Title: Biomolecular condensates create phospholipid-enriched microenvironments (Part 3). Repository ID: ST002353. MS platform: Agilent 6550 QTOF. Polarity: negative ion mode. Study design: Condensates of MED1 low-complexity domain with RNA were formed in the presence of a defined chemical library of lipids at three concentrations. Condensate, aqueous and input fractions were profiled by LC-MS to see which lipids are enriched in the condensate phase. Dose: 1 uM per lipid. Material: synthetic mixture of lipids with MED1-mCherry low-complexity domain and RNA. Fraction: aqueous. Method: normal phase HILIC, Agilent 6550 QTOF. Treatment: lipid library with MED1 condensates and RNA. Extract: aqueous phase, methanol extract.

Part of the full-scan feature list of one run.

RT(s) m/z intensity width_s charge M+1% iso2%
556 153.056 1.4e4 53 - - -
556 247.170 1.3e4 53 - - -
557 229.072 3.6e4 6 - - -
560 487.047 2.8e4 6 - - -
573 161.021 2.6e4 35 - - -
573 138.986 2.4e4 35 - - -
574 575.145 3.1e4 7 - - -
574 217.083 2.5e4 5 - - -
575 619.171 3.9e4 12 - - -
575 207.139 2.3e4 13 - - -
576 241.217 2.5e4 11 - - -
576 61.988 2.5e4 11 - - -
577 252.015 3.1e4 14 - - -
577 185.057 2.3e4 11 - - -
578 252.915 3.2e4 13 - - -
578 131.035 3.0e4 16 - - -
578 176.935 2.8e4 12 - - -
578 94.994 2.8e4 12 - - -
579 323.022 2.8e4 10 - - -
579 94.981 2.7e4 13 - - -
579 256.236 2.1e4 12 - - -
579 351.220 2.0e4 9 - - -
579 170.082 2.8e4 10 - - -
579 154.948 2.5e4 10 - - -
579 284.268 2.5e4 12 - - -
579 123.044 2.4e4 8 - - -
579 344.039 2.2e4 10 - - -
579 156.003 2.1e4 10 - - -
579 387.021 2.0e4 7 - - -
579 171.139 1.9e4 8 - - -
580 293.891 2.3e4 7 - - -
580 341.004 2.3e4 10 - - -
580 379.252 2.1e4 10 - - -
580 294.890 2.1e4 6 - - -
581 247.094 3.5e4 11 - - -
581 174.041 2.7e4 12 - - -
581 417.072 2.7e4 39 - - -
581 141.017 2.5e4 12 - - -
581 373.010 2.4e4 9 - - -
581 333.036 2.4e4 6 - - -
581 294.091 2.1e4 5 - - -
581 242.988 2.0e4 10 - - -
581 132.031 1.9e4 8 - - -
582 269.249 2.7e4 15 - - -
582 220.989 2.1e4 11 - - -
582 127.076 1.7e4 5 - - -
587 144.547 3.4e4 14 - - -
590 272.089 1.9e4 10 - - -
593 635.114 4.1e4 8 - - -
593 242.987 2.1e4 13 - - -
594 234.006 2.1e4 16 - - -
594 361.001 1.7e4 6 - - -
595 390.068 3.7e4 10 - - -
596 358.021 3.0e4 8 - - -
597 384.077 2.3e4 12 - - -
597 168.991 1.6e4 11 - - -
598 288.998 3.4e4 12 - - -
598 465.035 2.6e4 7 - - -
598 157.123 2.6e4 12 - - -
598 141.017 2.2e4 13 - - -
598 118.993 1.7e4 9 - - -
599 186.974 3.4e4 39 - - -
599 156.003 2.0e4 14 - - -
599 407.020 1.9e4 11 - - -
599 404.069 1.6e4 8 - - -
600 171.139 1.9e4 11 - - -
600 303.184 1.9e4 9 - - -
600 116.036 1.6e4 5 - - -
600 172.070 1.6e4 8 - - -
601 365.063 3.1e4 14 - - -
601 293.891 2.6e4 11 - - -
601 207.139 2.3e4 16 - - -
601 94.994 2.3e4 13 - - -
601 61.988 2.2e4 15 - - -
601 256.236 2.0e4 12 - - -
601 336.047 1.9e4 7 - - -
601 387.023 1.8e4 11 - - -
601 274.076 1.8e4 10 - - -
601 247.940 1.8e4 8 - - -
601 211.134 1.7e4 11 - - -
601 234.994 1.7e4 11 - - -
601 487.044 1.6e4 5 - - -
602 169.017 4.1e4 166 - - -
602 170.082 3.5e4 13 - - -
602 277.181 3.2e4 41 - - -
602 174.041 3.1e4 16 - - -
602 252.015 3.0e4 16 - - -
602 251.129 2.9e4 41 - - -
602 373.010 2.6e4 14 - - -
602 154.948 2.5e4 17 - - -
602 284.268 2.4e4 14 - - -
602 379.252 2.2e4 12 - - -
602 351.220 2.0e4 10 - - -
602 311.901 2.0e4 8 - - -
602 170.991 1.8e4 10 - - -
602 612.208 1.7e4 9 - - -
602 288.952 1.6e4 5 - - -
603 131.035 3.0e4 19 - - -
603 234.158 2.9e4 39 - - -
603 94.981 2.7e4 15 - - -
603 341.004 2.4e4 13 - - -
603 405.158 2.2e4 11 - - -
603 619.171 1.9e4 5 - - -
603 294.890 1.9e4 9 - - -
603 253.001 1.7e4 11 - - -
603 132.031 1.7e4 10 - - -
604 199.170 1.9e4 11 - - -
605 269.249 2.6e4 16 - - -
605 473.031 2.0e4 4 - - -
606 433.013 2.2e4 12 - - -
624 335.047 3.4e4 4 - - -
624 418.964 3.2e4 20 - - -
625 392.010 4.1e4 6 - - -
625 262.069 4.0e4 4 - - -
625 343.996 4.0e4 7 - - -
625 261.073 3.5e4 5 - - -
626 241.145 3.7e4 5 - - -
626 130.945 3.5e4 4 - - -
632 659.067 3.9e4 5 - - -
660 426.850 2.5e4 9 - - -
661 318.885 3.8e4 16 - - -
661 244.954 3.7e4 16 - - -
661 96.976 3.3e4 59 - - -
661 190.965 1.9e4 9 - - -
662 424.854 4.1e4 17 - - -
662 264.907 3.0e4 17 - - -
662 246.950 2.3e4 10 - - -
662 566.790 1.9e4 5 - - -
663 1034.991 3.6e4 79 - - -
663 366.883 2.5e4 9 - - -
663 260.914 2.4e4 9 - - -
663 182.938 2.1e4 6 - - -
663 188.976 1.9e4 5 - - -
664 564.794 3.1e4 12 - - -
664 484.822 2.6e4 16 - - -
664 346.877 2.4e4 14 - - -
665 141.067 3.5e4 7 - - -
665 422.859 2.1e4 11 - - -
665 185.082 2.0e4 6 - - -
666 482.825 4.2e4 21 - - -
666 185.057 2.6e4 7 - - -
667 226.944 2.7e4 18 - - -
667 144.990 2.1e4 10 - - -
667 562.798 1.9e4 7 - - -
670 285.914 4.1e4 25 - - -
670 480.829 3.2e4 18 - - -
671 234.158 2.1e4 17 - - -
672 283.918 4.0e4 26 - - -
673 224.948 3.2e4 26 - - -
674 239.129 2.2e4 15 - - -
674 188.978 1.9e4 5 - - -
675 175.073 3.0e4 6 - - -
676 323.186 2.5e4 26 - - -
678 85.008 2.9e4 27 - - -
681 561.032 2.5e4 10 - - -
681 236.916 2.4e4 17 - - -
683 156.997 3.3e4 64 - - -
683 141.017 2.8e4 63 - - -
684 117.019 4.0e4 293 - - -
684 417.064 3.6e4 48 - - -
691 222.952 2.9e4 29 - - -
694 193.087 2.7e4 46 - - -
696 162.984 2.7e4 35 - - -
698 919.227 2.8e4 50 - - -
703 200.950 4.1e4 72 - - -
706 428.169 4.0e4 7 - - -
724 123.043 2.8e4 56 - - -
732 115.921 3.9e4 120 - - -
750 174.952 2.6e4 16 - - -
750 405.024 2.6e4 27 - - -
751 123.044 2.6e4 10 - - -
752 1034.990 3.2e4 15 - - -
761 392.010 3.5e4 211 - - -
761 193.087 3.0e4 104 - - -
779 370.062 2.9e4 102 - - -
793 352.052 3.3e4 221 - - -
795 115.921 2.6e4 11 - - -
796 261.073 3.0e4 94 - - -
801 405.024 2.6e4 8 - - -
816 405.024 2.6e4 19 - - -
818 261.073 2.9e4 55 - - -
846 405.024 2.5e4 12 - - -
846 313.065 2.6e4 9 - - -
848 123.044 2.6e4 11 - - -
854 370.062 2.4e4 5 - - -
880 261.073 2.7e4 41 - - -
916 123.043 2.7e4 15 - - -
917 607.132 3.2e4 133 - - -
930 316.044 3.8e4 225 - - -
930 595.019 2.6e4 17 - - -
931 352.052 2.5e4 8 - - -
941 487.050 3.2e4 142 - - -
949 595.018 2.6e4 19 - - -
971 379.909 2.6e4 4 - - -
984 484.879 3.3e4 74 - - -
995 379.909 2.8e4 32 - - -
996 154.950 3.5e4 101 - - -
998 283.264 2.6e4 12 - - -
1007 272.937 3.6e4 89 - - -
1020 261.073 2.8e4 37 - - -
